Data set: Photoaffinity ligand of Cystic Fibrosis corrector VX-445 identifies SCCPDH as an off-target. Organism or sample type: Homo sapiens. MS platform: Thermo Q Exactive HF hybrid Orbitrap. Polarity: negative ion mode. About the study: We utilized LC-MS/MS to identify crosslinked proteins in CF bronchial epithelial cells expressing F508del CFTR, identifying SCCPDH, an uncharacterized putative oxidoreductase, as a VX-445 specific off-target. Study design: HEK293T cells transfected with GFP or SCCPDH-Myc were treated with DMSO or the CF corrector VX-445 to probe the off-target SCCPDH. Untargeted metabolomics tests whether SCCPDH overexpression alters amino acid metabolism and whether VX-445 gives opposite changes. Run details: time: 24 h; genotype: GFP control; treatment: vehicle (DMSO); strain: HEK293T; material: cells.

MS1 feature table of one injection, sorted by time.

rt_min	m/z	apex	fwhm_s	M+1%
19.22	136.051	2.2e4	670	-
19.25	96.970	2.2e5	1	-
19.25	107.025	5.7e4	9	-
19.26	112.985	2.4e5	2	-
19.27	146.965	8.4e4	6	-
19.29	89.024	1.9e5	13	-
19.29	112.985	2.4e5	2	-
19.29	107.025	5.7e4	7	-
19.31	174.956	1.7e5	14	-
19.33	96.970	2.2e5	4	-
19.34	190.928	5.4e4	3	-
19.35	109.040	4.1e4	8	-
19.38	146.965	8.5e4	4	-
19.39	132.867	1.1e5	9	-
19.43	134.047	7.3e4	20	-
19.45	146.965	8.7e4	8	-
19.45	107.025	5.4e4	5	-
19.47	96.970	2.2e5	11	-
19.48	90.010	6.2e4	8	-
19.49	191.019	5.3e4	109	-
19.53	104.025	4.7e4	28	-
19.53	96.970	2.2e5	3	-
19.53	89.024	1.9e5	4	-
19.53	134.047	6.8e4	8	-
19.54	116.025	2.9e4	358	-
19.55	146.965	8.9e4	3	-
19.55	146.938	3.8e4	54	-
19.56	174.956	1.6e5	13	-
19.57	235.926	5.0e4	713	-
19.60	89.024	1.8e5	8	-
19.60	96.970	2.2e5	7	-
19.61	190.928	5.4e4	64	-
19.64	107.025	5.4e4	3	-
19.65	116.928	5.4e4	10	-
19.65	112.985	2.5e5	1	-
19.69	89.024	1.8e5	11	-
19.69	96.970	2.1e5	5	-
19.69	146.965	8.8e4	13	-
19.71	106.040	1.0e5	1	-
19.73	132.867	1.2e5	29	-
19.73	134.046	7.4e4	5	-
19.73	116.928	5.4e4	7	-
19.73	90.010	5.2e4	4	-
19.77	134.047	6.9e4	6	-
19.79	174.956	1.5e5	9	-
19.80	107.025	5.9e4	10	-
19.80	119.946	2.4e4	165	-
19.84	134.047	7.1e4	2	-
19.86	174.956	1.5e5	3	-
19.87	146.965	9.1e4	10	-
19.87	90.010	5.4e4	2	-
19.88	89.024	1.9e5	11	-
19.92	134.047	6.8e4	4	-
19.96	90.010	5.8e4	8	-
19.96	96.970	2.2e5	8	-
19.98	104.025	4.7e4	34	-
19.99	134.047	6.7e4	9	-
20.03	96.970	2.1e5	3	-
20.04	89.024	1.8e5	2	-
20.05	146.965	9.2e4	2	-
20.05	78.959	7.4e4	3	-
20.06	96.970	2.1e5	2	-
20.08	174.956	1.5e5	31	-
20.10	89.025	1.6e5	1	-
20.11	134.047	6.4e4	3	9
20.12	89.024	1.8e5	3	-
20.12	132.867	1.0e5	8	-
20.12	90.010	6.0e4	50	-
20.14	96.970	1.9e5	2	-
20.14	134.046	6.8e4	8	-
20.20	96.970	2.1e5	11	-
20.20	95.025	3.9e4	382	-
20.20	107.025	6.0e4	43	-
20.21	78.959	7.6e4	15	-
20.21	89.024	2.0e5	11	-
20.22	146.965	8.9e4	12	-
20.24	104.025	4.7e4	36	-
20.30	134.046	6.9e4	1	-
20.31	116.928	5.6e4	35	-
20.32	164.956	4.2e4	438	-
20.37	78.959	7.1e4	4	-
20.37	89.024	1.8e5	3	-
20.37	134.047	6.4e4	5	-
20.38	116.928	6.0e4	20	-
20.38	96.970	2.1e5	13	-
20.43	78.959	7.3e4	4	-
20.43	134.047	7.2e4	3	-
20.44	132.867	1.1e5	8	-
20.46	134.047	7.2e4	3	-
20.47	146.965	9.1e4	28	-
20.50	78.959	7.5e4	11	-
20.50	132.867	1.1e5	3	-
20.52	134.047	6.5e4	5	-
20.59	134.047	6.1e4	2	-
20.61	174.956	1.4e5	21	-
20.62	190.928	4.8e4	379	-
20.62	96.970	1.9e5	4	-
20.67	134.047	6.8e4	13	-
20.67	107.025	5.4e4	10	-
20.67	109.040	4.4e4	368	-
20.68	96.970	2.0e5	4	-
20.71	89.024	1.8e5	11	-
20.72	107.025	5.4e4	8	6
20.76	132.867	1.1e5	19	-
20.76	78.959	7.2e4	8	-
20.76	96.970	2.0e5	7	-
20.80	116.928	5.7e4	17	-
20.83	134.047	6.3e4	2	-
20.84	78.959	7.2e4	20	-
20.85	134.047	6.5e4	4	-
20.85	107.025	5.3e4	19	-
20.89	90.010	5.3e4	4	-
20.90	96.970	1.9e5	8	-
20.90	174.956	1.3e5	2	-
20.94	174.956	1.3e5	5	-
20.94	146.965	9.1e4	15	-
20.95	104.025	4.4e4	279	-
20.96	132.867	1.1e5	23	-
20.97	134.047	6.7e4	8	-
20.97	90.010	5.6e4	10	-
21.00	89.024	1.7e5	5	-
21.01	96.970	1.9e5	3	-
21.03	96.970	1.9e5	1	-
21.05	174.956	1.3e5	13	-
21.06	106.041	6.5e4	12	-
21.06	134.046	5.9e4	2	-
21.07	89.024	1.8e5	13	-
21.07	116.928	5.8e4	5	-
21.11	134.046	6.3e4	2	-
21.13	96.970	1.9e5	12	-
21.17	90.010	5.5e4	259	-
21.18	107.025	5.5e4	84	-
21.21	78.959	6.5e4	3	-
21.26	174.956	1.2e5	11	-
21.28	116.928	6.0e4	30	-
21.29	146.965	9.5e4	20	-
21.33	78.959	7.2e4	8	-
21.35	96.970	1.9e5	7	-
21.35	132.867	1.0e5	3	-
21.36	146.965	8.8e4	7	-
21.43	78.959	7.0e4	18	-
21.46	132.867	9.6e4	5	-
21.46	146.965	9.0e4	5	-
21.47	96.970	1.8e5	8	-
21.49	132.867	9.6e4	4	-
21.53	146.965	8.2e4	1	-
21.56	146.965	9.2e4	25	-
21.59	91.030	3.3e4	278	-
21.60	116.928	6.1e4	2	-
21.61	134.047	5.7e4	2	-
21.64	116.928	6.2e4	6	-
21.64	89.024	1.8e5	21	-
21.65	134.047	6.7e4	27	-
21.66	96.970	1.8e5	22	-
21.66	132.867	1.0e5	8	-
21.71	132.867	1.0e5	20	-
21.71	78.959	6.5e4	2	-
21.73	116.928	6.3e4	8	-
21.82	89.024	1.8e5	3	-
21.83	78.959	6.7e4	29	-
21.88	116.928	6.3e4	7	-
22.01	96.970	1.7e5	6	-
22.04	146.965	9.3e4	15	-
22.06	132.867	1.0e5	7	-
22.09	89.024	1.8e5	23	-
22.09	134.046	6.0e4	4	-
22.16	132.867	9.9e4	312	-
22.17	174.956	1.1e5	140	-
22.30	96.970	1.7e5	7	-
22.32	134.047	6.4e4	12	-
22.34	89.024	1.7e5	16	-
22.34	146.965	9.2e4	21	-
22.41	78.959	6.2e4	7	-
22.43	96.970	1.7e5	20	-
22.52	134.046	6.3e4	11	-
22.53	106.041	8.9e4	1	-
22.57	146.965	8.8e4	14	-
22.57	78.959	6.3e4	191	-
22.61	89.024	1.6e5	3	-
22.64	106.041	8.1e4	3	-
22.70	96.970	1.6e5	47	-
22.70	89.024	1.7e5	15	-
22.74	116.928	7.1e4	57	-
22.79	107.025	4.9e4	228	-
22.83	254.927	2.1e4	458	-
22.94	89.024	1.7e5	7	-
23.08	89.024	1.7e5	16	-
23.33	106.040	9.7e4	3	-
23.52	106.041	1.0e5	1	-
23.58	89.024	1.6e5	23	-
23.73	89.024	1.6e5	5	-
23.74	96.970	1.4e5	165	-
23.77	106.041	1.3e5	2	-
23.80	106.041	1.2e5	1	-
23.88	89.024	1.7e5	65	-
24.41	106.041	1.4e5	1	-
24.65	106.041	1.4e5	1	-
24.72	106.041	1.1e5	1	-
24.94	106.041	8.5e4	2	6
25.17	106.041	1.5e5	2	-
